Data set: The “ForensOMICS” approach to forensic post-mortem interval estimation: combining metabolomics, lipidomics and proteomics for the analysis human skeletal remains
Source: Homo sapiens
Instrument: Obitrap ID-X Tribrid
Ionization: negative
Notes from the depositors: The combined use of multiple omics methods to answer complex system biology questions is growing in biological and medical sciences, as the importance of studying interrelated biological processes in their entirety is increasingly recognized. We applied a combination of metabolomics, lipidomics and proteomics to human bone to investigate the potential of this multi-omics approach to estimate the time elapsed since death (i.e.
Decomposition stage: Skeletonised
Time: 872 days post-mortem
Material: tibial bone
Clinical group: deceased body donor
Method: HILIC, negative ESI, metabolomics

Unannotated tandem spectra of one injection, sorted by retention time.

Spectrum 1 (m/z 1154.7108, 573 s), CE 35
```
* 112.985 -> 447
* 114.954 -> 126
* 191.242 -> 174
* 264.086 -> 187
* 286.060 -> 204
* 301.970 -> 194
* 418.428 -> 208
* 972.733 -> 999
* 994.719 -> 356
```

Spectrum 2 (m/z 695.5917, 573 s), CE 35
```
* 247.188 -> 961
* 311.813 -> 999
* 348.966 -> 838
* 415.061 -> 828
* 619.278 -> 904
* 632.431 -> 978
```

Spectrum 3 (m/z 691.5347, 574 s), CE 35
```
* 121.912 -> 21
* 289.807 -> 28
* 388.355 -> 42
* 390.370 -> 34
* 392.235 -> 35
* 627.521 -> 35
* 628.476 -> 18
* 628.520 -> 756
* 645.530 -> 53
* 646.531 -> 999
* 646.609 -> 280
```

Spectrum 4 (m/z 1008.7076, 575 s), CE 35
```
* 103.009 -> 84
* 114.155 -> 96
* 134.122 -> 120
* 311.661 -> 146
* 340.013 -> 144
* 458.400 -> 153
* 492.113 -> 138
* 671.216 -> 144
* 690.258 -> 147
* 972.734 -> 609
* 1008.708 -> 999
```

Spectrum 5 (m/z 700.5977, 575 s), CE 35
```
* 89.712 -> 147
* 93.305 -> 144
* 108.272 -> 162
* 148.186 -> 147
* 151.475 -> 200
* 159.790 -> 161
* 173.402 -> 999
* 173.411 -> 989
* 218.635 -> 166
* 239.645 -> 146
* 522.344 -> 278
* 700.599 -> 341
```

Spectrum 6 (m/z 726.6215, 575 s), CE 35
```
* 112.986 -> 286
* 148.120 -> 122
* 150.887 -> 137
* 191.181 -> 154
* 257.732 -> 139
* 322.063 -> 135
* 344.223 -> 136
* 584.747 -> 158
* 651.634 -> 184
* 680.623 -> 999
```

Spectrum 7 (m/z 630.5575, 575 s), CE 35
```
* 138.997 -> 999
* 164.927 -> 872
* 177.800 -> 859
* 277.162 -> 991
```

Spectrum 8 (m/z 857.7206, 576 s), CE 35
```
* 168.042 -> 133
* 281.247 -> 18
* 799.666 -> 999
```

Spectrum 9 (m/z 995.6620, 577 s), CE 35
```
* 112.985 -> 972
* 135.000 -> 95
* 180.972 -> 346
* 186.147 -> 109
* 221.802 -> 119
* 227.077 -> 120
* 702.593 -> 138
* 799.666 -> 999
```

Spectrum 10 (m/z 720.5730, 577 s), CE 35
```
* 112.986 -> 661
* 150.948 -> 54
* 161.865 -> 50
* 190.825 -> 59
* 217.784 -> 52
* 288.198 -> 443
* 306.208 -> 539
* 340.824 -> 66
* 393.322 -> 52
* 575.564 -> 61
* 628.528 -> 145
* 674.556 -> 999
* 684.430 -> 79
```

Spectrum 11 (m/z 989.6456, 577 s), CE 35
```
* 146.960 -> 456
* 148.178 -> 70
* 159.121 -> 71
* 174.955 -> 999
* 289.260 -> 78
* 384.193 -> 82
* 395.162 -> 80
* 407.022 -> 82
* 427.312 -> 75
* 441.049 -> 89
* 498.929 -> 79
* 567.099 -> 83
* 666.271 -> 103
* 678.377 -> 78
* 703.202 -> 74
* 731.801 -> 92
* 899.689 -> 94
* 943.785 -> 304
```

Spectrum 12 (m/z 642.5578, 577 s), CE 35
```
* 83.112 -> 144
* 94.101 -> 128
* 194.231 -> 131
* 275.879 -> 152
* 408.925 -> 157
* 463.271 -> 235
* 464.274 -> 774
* 503.727 -> 147
* 505.320 -> 175
* 506.321 -> 999
* 596.370 -> 688
* 603.900 -> 133
* 642.559 -> 721
```

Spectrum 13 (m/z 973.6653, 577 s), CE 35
```
* 130.983 -> 297
* 144.985 -> 150
* 158.978 -> 710
* 197.957 -> 234
* 274.764 -> 227
* 329.261 -> 212
* 337.939 -> 229
* 415.692 -> 215
* 494.665 -> 265
* 500.494 -> 217
* 777.547 -> 701
* 795.560 -> 999
* 818.095 -> 225
* 875.601 -> 255
* 909.642 -> 401
```

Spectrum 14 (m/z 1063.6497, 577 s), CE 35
```
* 102.931 -> 76
* 111.141 -> 87
* 112.985 -> 999
* 135.922 -> 118
* 180.972 -> 230
* 227.924 -> 134
* 239.973 -> 146
* 248.960 -> 284
* 325.060 -> 154
* 341.886 -> 132
* 523.554 -> 158
* 575.950 -> 155
* 621.700 -> 144
* 698.527 -> 168
* 733.695 -> 172
* 775.067 -> 150
* 799.666 -> 179
* 950.961 -> 167
```

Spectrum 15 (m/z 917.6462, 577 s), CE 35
```
* 100.015 -> 102
* 102.956 -> 643
* 102.959 -> 112
* 151.909 -> 124
* 177.861 -> 146
* 184.102 -> 143
* 221.836 -> 151
* 402.475 -> 166
* 422.716 -> 157
* 452.924 -> 171
* 566.786 -> 180
* 600.622 -> 179
* 799.668 -> 999
```

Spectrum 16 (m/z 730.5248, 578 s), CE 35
```
* 112.960 -> 28
* 127.986 -> 28
* 257.154 -> 40
* 261.132 -> 145
* 274.130 -> 27
* 284.695 -> 27
* 375.241 -> 116
* 447.281 -> 56
* 462.288 -> 657
* 480.297 -> 64
* 481.445 -> 37
* 543.391 -> 68
* 552.339 -> 592
* 558.413 -> 999
* 594.386 -> 500
* 645.859 -> 34
* 684.436 -> 674
* 730.531 -> 415
```

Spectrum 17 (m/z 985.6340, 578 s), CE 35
```
* 102.956 -> 999
* 104.045 -> 244
* 112.067 -> 272
* 170.949 -> 398
* 212.905 -> 320
* 395.931 -> 354
* 732.201 -> 376
* 800.671 -> 579
```

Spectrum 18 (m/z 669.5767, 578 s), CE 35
```
* 83.491 -> 61
* 86.371 -> 70
* 98.824 -> 72
* 108.378 -> 70
* 122.117 -> 71
* 134.642 -> 67
* 149.438 -> 64
* 152.546 -> 68
* 155.767 -> 67
* 157.221 -> 68
* 173.406 -> 999
* 177.510 -> 68
* 250.660 -> 80
* 282.446 -> 74
* 295.197 -> 80
* 514.124 -> 76
```

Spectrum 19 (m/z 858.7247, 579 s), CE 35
```
* 171.102 -> 90
* 251.277 -> 50
* 255.799 -> 55
* 262.714 -> 54
* 276.124 -> 60
* 281.247 -> 999
* 282.250 -> 471
* 293.211 -> 121
* 294.213 -> 72
* 311.221 -> 240
* 312.224 -> 155
* 326.668 -> 55
* 575.466 -> 189
* 576.469 -> 530
* 594.481 -> 57
* 776.550 -> 157
* 794.559 -> 424
* 858.723 -> 992
```

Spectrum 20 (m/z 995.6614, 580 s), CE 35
```
* 112.985 -> 999
* 168.042 -> 80
* 180.148 -> 48
* 180.972 -> 198
* 278.029 -> 48
* 378.664 -> 63
* 402.905 -> 51
* 478.415 -> 52
* 566.642 -> 54
* 589.709 -> 50
* 616.588 -> 51
* 623.102 -> 57
* 670.265 -> 51
* 759.492 -> 61
* 799.667 -> 752
* 859.688 -> 65
* 892.801 -> 64
* 903.688 -> 57
```

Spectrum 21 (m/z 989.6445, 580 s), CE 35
```
* 109.114 -> 26
* 111.022 -> 31
* 113.848 -> 31
* 118.966 -> 81
* 125.124 -> 27
* 146.960 -> 511
* 156.186 -> 36
* 174.955 -> 999
* 281.978 -> 44
* 382.093 -> 47
* 495.430 -> 44
* 526.669 -> 44
* 676.759 -> 46
* 802.280 -> 51
* 807.063 -> 44
* 880.146 -> 45
* 883.616 -> 58
* 943.785 -> 128
```

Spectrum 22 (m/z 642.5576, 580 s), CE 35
```
* 195.863 -> 174
* 463.271 -> 408
* 464.274 -> 814
* 506.321 -> 982
* 596.370 -> 999
```

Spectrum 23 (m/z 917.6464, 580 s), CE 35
```
* 102.956 -> 654
* 220.981 -> 176
* 305.765 -> 166
* 369.755 -> 151
* 387.930 -> 183
* 387.958 -> 176
* 539.420 -> 175
* 547.279 -> 182
* 566.655 -> 185
* 627.594 -> 196
* 661.920 -> 163
* 799.668 -> 999
* 827.294 -> 166
* 846.473 -> 187
* 848.583 -> 162
* 889.706 -> 197
```

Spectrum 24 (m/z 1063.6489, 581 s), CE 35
```
* 110.077 -> 81
* 112.985 -> 999
* 180.972 -> 154
* 239.064 -> 130
* 248.959 -> 300
* 823.484 -> 156
```

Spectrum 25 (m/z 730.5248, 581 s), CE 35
```
* 111.115 -> 45
* 179.990 -> 46
* 261.132 -> 70
* 324.016 -> 39
* 375.239 -> 117
* 385.199 -> 43
* 447.280 -> 110
* 462.288 -> 950
* 480.297 -> 84
* 505.023 -> 50
* 552.339 -> 922
* 554.320 -> 50
* 558.413 -> 822
* 594.386 -> 610
* 684.436 -> 999
```

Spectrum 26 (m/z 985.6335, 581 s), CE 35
```
* 102.956 -> 420
* 115.993 -> 240
* 116.058 -> 241
* 236.217 -> 440
* 339.841 -> 386
* 355.720 -> 397
* 498.095 -> 482
* 550.418 -> 462
* 555.840 -> 464
* 800.670 -> 999
```

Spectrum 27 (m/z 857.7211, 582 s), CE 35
```
* 139.006 -> 54
* 171.102 -> 85
* 224.837 -> 32
* 253.215 -> 36
* 281.247 -> 999
* 293.210 -> 184
* 311.221 -> 277
* 335.130 -> 39
* 350.236 -> 31
* 376.774 -> 38
* 389.897 -> 31
* 432.689 -> 36
* 575.465 -> 497
* 593.478 -> 70
* 713.098 -> 33
* 797.652 -> 85
* 811.677 -> 67
* 857.720 -> 598
```

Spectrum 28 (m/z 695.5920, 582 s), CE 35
```
* 184.055 -> 913
* 204.224 -> 999
* 524.335 -> 881
* 561.655 -> 935
* 565.787 -> 937
```

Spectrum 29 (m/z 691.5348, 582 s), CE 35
```
* 95.927 -> 19
* 124.025 -> 23
* 166.990 -> 19
* 171.196 -> 18
* 261.189 -> 22
* 332.346 -> 20
* 413.931 -> 22
* 503.042 -> 18
* 610.096 -> 21
* 610.509 -> 35
* 619.045 -> 21
* 628.521 -> 739
* 628.580 -> 36
* 646.531 -> 999
* 646.609 -> 110
```

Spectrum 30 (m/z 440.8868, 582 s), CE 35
```
* 75.108 -> 58
* 82.074 -> 60
* 114.955 -> 59
* 146.961 -> 326
* 174.955 -> 999
* 304.913 -> 866
* 311.691 -> 53
* 318.069 -> 63
```

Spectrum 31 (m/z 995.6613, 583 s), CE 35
```
* 105.059 -> 80
* 110.930 -> 84
* 112.985 -> 868
* 114.013 -> 71
* 115.040 -> 88
* 121.969 -> 81
* 149.143 -> 100
* 154.133 -> 114
* 177.177 -> 100
* 180.972 -> 225
* 280.951 -> 131
* 281.211 -> 135
* 415.698 -> 160
* 422.085 -> 135
* 496.243 -> 140
* 688.167 -> 137
* 799.667 -> 999
* 959.775 -> 139
```

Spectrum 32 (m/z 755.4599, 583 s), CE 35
```
* 86.953 -> 46
* 125.137 -> 71
* 141.050 -> 64
* 145.119 -> 74
* 161.814 -> 92
* 381.960 -> 94
* 457.838 -> 98
* 577.358 -> 818
* 619.405 -> 430
* 709.454 -> 999
```

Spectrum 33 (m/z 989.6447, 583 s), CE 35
```
* 113.092 -> 102
* 118.965 -> 102
* 146.960 -> 423
* 158.974 -> 116
* 164.800 -> 126
* 174.955 -> 999
* 192.873 -> 131
* 310.183 -> 189
* 338.113 -> 153
* 367.210 -> 166
* 488.088 -> 153
* 594.779 -> 189
* 821.577 -> 187
* 943.783 -> 419
```

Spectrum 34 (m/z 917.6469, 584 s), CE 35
```
* 94.957 -> 278
* 108.143 -> 336
* 111.990 -> 323
* 123.092 -> 350
* 180.800 -> 462
* 190.820 -> 452
* 258.208 -> 472
* 384.348 -> 527
* 799.667 -> 999
```

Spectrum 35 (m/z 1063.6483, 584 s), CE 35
```
* 112.985 -> 999
* 122.164 -> 376
* 124.844 -> 346
* 166.127 -> 477
* 221.093 -> 504
* 258.025 -> 455
* 380.661 -> 486
* 393.677 -> 518
* 415.197 -> 485
* 477.724 -> 736
* 483.517 -> 522
* 531.497 -> 498
* 581.574 -> 557
```

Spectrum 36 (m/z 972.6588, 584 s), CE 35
```
* 205.018 -> 196
* 238.878 -> 204
* 706.346 -> 236
* 777.553 -> 704
* 795.560 -> 999
* 909.650 -> 305
```

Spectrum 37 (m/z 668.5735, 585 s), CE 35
```
* 87.896 -> 775
* 112.985 -> 945
* 133.984 -> 873
* 136.888 -> 791
* 217.188 -> 892
* 226.903 -> 830
* 228.927 -> 993
* 231.782 -> 937
* 248.163 -> 999
* 279.348 -> 971
* 281.057 -> 837
* 325.715 -> 865
* 347.355 -> 882
* 440.794 -> 915
* 517.282 -> 860
* 541.011 -> 927
* 642.814 -> 941
```

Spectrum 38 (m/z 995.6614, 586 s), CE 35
```
* 111.107 -> 374
* 112.985 -> 999
* 158.907 -> 396
* 229.816 -> 495
* 247.277 -> 507
* 249.889 -> 460
* 294.985 -> 498
* 335.066 -> 559
* 387.308 -> 607
* 467.144 -> 518
* 799.663 -> 933
* 811.778 -> 596
```

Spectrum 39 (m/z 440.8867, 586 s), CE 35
```
* 85.961 -> 40
* 146.960 -> 288
* 174.955 -> 999
* 178.043 -> 42
* 298.134 -> 41
* 304.913 -> 845
* 386.693 -> 39
```

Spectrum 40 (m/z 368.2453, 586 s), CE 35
```
* 75.009 -> 265
* 91.084 -> 222
* 199.045 -> 373
* 224.076 -> 493
* 268.066 -> 313
* 296.097 -> 448
* 324.092 -> 999
```

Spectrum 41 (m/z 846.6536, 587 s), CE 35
```
* 109.069 -> 66
* 129.965 -> 76
* 142.938 -> 66
* 162.841 -> 91
* 257.937 -> 115
* 369.755 -> 113
* 810.685 -> 136
* 846.655 -> 999
```

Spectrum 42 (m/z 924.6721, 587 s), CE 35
```
* 95.928 -> 156
* 100.003 -> 190
* 106.056 -> 169
* 112.985 -> 999
* 127.069 -> 192
* 138.888 -> 215
* 145.838 -> 240
* 147.828 -> 227
* 162.840 -> 299
* 322.907 -> 301
* 756.427 -> 382
* 852.375 -> 325
```

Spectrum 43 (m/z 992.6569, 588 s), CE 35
```
* 109.913 -> 390
* 112.985 -> 999
* 120.002 -> 456
* 183.799 -> 589
* 192.834 -> 536
* 204.191 -> 534
* 257.795 -> 674
* 264.778 -> 601
* 369.170 -> 673
* 417.710 -> 734
```

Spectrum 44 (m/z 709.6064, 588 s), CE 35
```
* 112.986 -> 979
* 168.019 -> 776
* 237.862 -> 827
* 245.271 -> 865
* 246.035 -> 886
* 275.070 -> 999
* 322.972 -> 830
* 531.648 -> 799
```

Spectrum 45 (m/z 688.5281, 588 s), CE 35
```
* 94.964 -> 19
* 106.059 -> 19
* 298.029 -> 22
* 302.174 -> 129
* 320.185 -> 198
* 358.864 -> 20
* 424.821 -> 22
* 433.774 -> 22
* 462.283 -> 74
* 552.334 -> 126
* 642.383 -> 82
* 688.528 -> 999
```

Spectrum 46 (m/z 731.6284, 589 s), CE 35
```
* 84.009 -> 377
* 85.017 -> 98
* 149.161 -> 93
* 161.936 -> 94
* 246.079 -> 99
* 281.943 -> 104
* 431.381 -> 103
* 462.289 -> 352
* 463.290 -> 511
* 495.683 -> 111
* 544.916 -> 98
* 552.338 -> 179
* 553.341 -> 703
* 595.388 -> 501
* 646.617 -> 321
* 685.438 -> 999
* 694.131 -> 112
```

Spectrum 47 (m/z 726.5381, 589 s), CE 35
```
* 83.882 -> 260
* 93.070 -> 277
* 112.986 -> 999
* 149.048 -> 246
* 341.155 -> 300
* 403.321 -> 260
* 462.288 -> 336
* 580.026 -> 283
* 594.381 -> 292
* 605.457 -> 298
* 716.021 -> 320
```

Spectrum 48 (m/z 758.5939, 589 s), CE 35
```
* 90.044 -> 30
* 91.116 -> 42
* 99.057 -> 47
* 110.975 -> 999
* 128.105 -> 51
* 165.830 -> 71
* 183.021 -> 59
* 192.857 -> 65
* 356.180 -> 82
* 381.679 -> 72
* 556.820 -> 82
* 712.458 -> 131
```

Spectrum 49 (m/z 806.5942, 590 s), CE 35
```
* 100.933 -> 332
* 115.920 -> 191
* 116.928 -> 11
* 130.983 -> 18
* 158.975 -> 384
* 610.510 -> 22
* 627.518 -> 248
* 628.459 -> 19
* 628.521 -> 999
* 646.530 -> 13
* 670.570 -> 12
* 730.568 -> 15
* 742.605 -> 17
* 759.614 -> 13
* 760.617 -> 596
```

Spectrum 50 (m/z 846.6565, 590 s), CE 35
```
* 90.010 -> 45
* 96.893 -> 46
* 98.924 -> 45
* 102.865 -> 50
* 113.062 -> 65
* 128.137 -> 55
* 211.248 -> 86
* 220.134 -> 73
* 326.720 -> 89
* 344.323 -> 92
* 810.682 -> 101
* 846.656 -> 999
```

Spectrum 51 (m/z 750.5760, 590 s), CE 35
```
* 93.052 -> 83
* 96.083 -> 71
* 101.882 -> 89
* 102.956 -> 999
* 288.750 -> 131
```

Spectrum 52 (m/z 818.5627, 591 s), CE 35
```
* 97.923 -> 171
* 102.956 -> 999
* 107.022 -> 155
* 132.949 -> 199
* 191.789 -> 258
* 273.886 -> 281
* 291.780 -> 251
* 318.071 -> 247
* 537.794 -> 276
* 541.213 -> 258
* 639.209 -> 300
```

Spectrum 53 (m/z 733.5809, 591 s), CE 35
```
* 112.985 -> 758
* 138.826 -> 154
* 291.923 -> 231
* 484.105 -> 225
* 628.520 -> 999
* 688.579 -> 868
* 715.559 -> 277
```

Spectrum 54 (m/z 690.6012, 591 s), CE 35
```
* 125.044 -> 308
* 190.891 -> 301
* 266.248 -> 307
* 366.675 -> 280
* 448.342 -> 338
* 454.759 -> 283
* 505.040 -> 275
* 554.335 -> 529
* 614.585 -> 999
```

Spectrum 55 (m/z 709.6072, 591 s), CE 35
```
* 112.986 -> 999
* 161.106 -> 652
* 282.826 -> 646
* 354.354 -> 675
```

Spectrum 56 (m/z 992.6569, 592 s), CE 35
```
* 128.971 -> 648
* 133.975 -> 631
* 181.003 -> 765
* 334.751 -> 810
* 729.950 -> 999
```

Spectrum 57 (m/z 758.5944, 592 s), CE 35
```
* 89.959 -> 31
* 110.975 -> 999
* 132.154 -> 45
* 556.313 -> 92
* 603.908 -> 93
```

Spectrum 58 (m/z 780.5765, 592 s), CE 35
```
* 100.933 -> 817
* 115.920 -> 410
* 120.087 -> 36
* 130.983 -> 90
* 150.056 -> 36
* 158.975 -> 999
* 162.023 -> 46
* 174.955 -> 39
* 185.784 -> 43
* 188.163 -> 40
* 192.906 -> 41
* 304.912 -> 68
* 312.102 -> 51
* 336.147 -> 53
* 347.856 -> 45
* 440.884 -> 56
* 520.033 -> 50
* 562.979 -> 58
```

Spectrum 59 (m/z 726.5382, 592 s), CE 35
```
* 102.957 -> 477
* 104.954 -> 999
* 111.870 -> 425
* 112.986 -> 790
* 146.140 -> 453
* 210.875 -> 412
* 301.208 -> 430
* 397.246 -> 459
* 409.206 -> 492
* 498.265 -> 541
* 514.613 -> 454
```

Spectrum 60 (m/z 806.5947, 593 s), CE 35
```
* 100.933 -> 241
* 115.920 -> 135
* 130.983 -> 22
* 158.975 -> 272
* 467.423 -> 11
* 609.505 -> 12
* 610.507 -> 24
* 627.460 -> 14
* 627.518 -> 242
* 628.458 -> 19
* 628.520 -> 999
* 670.567 -> 14
* 730.569 -> 22
* 742.606 -> 23
* 759.612 -> 13
* 760.616 -> 641
```
